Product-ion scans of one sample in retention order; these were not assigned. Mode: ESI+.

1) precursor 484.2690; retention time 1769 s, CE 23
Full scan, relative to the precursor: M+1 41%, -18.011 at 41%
57.055 64
91.993 90
174.222 60
339.306 69
484.273 100

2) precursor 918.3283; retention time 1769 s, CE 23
141.073 100
361.177 91
502.239 90
826.424 93

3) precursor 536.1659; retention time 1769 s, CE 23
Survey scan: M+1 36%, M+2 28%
88.978 36
154.996 30
281.052 32
299.062 100
415.033 53

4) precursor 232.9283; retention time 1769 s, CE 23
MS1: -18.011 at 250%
75.001 100
88.978 96
119.126 70

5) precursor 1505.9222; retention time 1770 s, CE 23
289.382 72
482.828 66
561.648 100
945.417 82
1019.935 79

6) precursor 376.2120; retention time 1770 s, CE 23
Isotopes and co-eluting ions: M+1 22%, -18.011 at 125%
62.280 83
69.203 82
195.550 100
226.984 81
362.133 85

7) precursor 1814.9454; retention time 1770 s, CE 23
187.809 82
312.561 89
392.641 86
552.972 93
568.682 100
1441.276 95
1547.245 98
1721.602 93

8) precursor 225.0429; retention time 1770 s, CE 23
88.978 26
225.043 100

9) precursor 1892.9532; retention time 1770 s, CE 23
171.837 79
261.123 79
270.669 93
352.719 91
396.150 84
542.218 100
585.355 100
1005.786 91
1109.197 85
1427.121 87

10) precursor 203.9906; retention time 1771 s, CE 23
157.114 18
202.043 15
203.990 100

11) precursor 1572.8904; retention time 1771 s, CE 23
156.949 85
178.178 71
202.066 100
202.466 68
205.879 69
269.654 71
384.251 61
595.010 74
878.436 79

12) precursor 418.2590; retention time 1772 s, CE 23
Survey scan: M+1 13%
87.070 74
88.978 77
119.048 69
246.275 63
350.893 100

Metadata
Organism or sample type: Homo sapiens
MS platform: Thermo Orbitrap Exploris 240
Time: 48 hours post infection
Treatment: mock infection
Material: cultured fibroblast cells
Strain: HFF-hTERT fibroblasts
Run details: infection status: Uninfected; chromatography: Reversed phase; Phenomenex Kinetex C18 (100 x 2.1mm,2.6um)
Study: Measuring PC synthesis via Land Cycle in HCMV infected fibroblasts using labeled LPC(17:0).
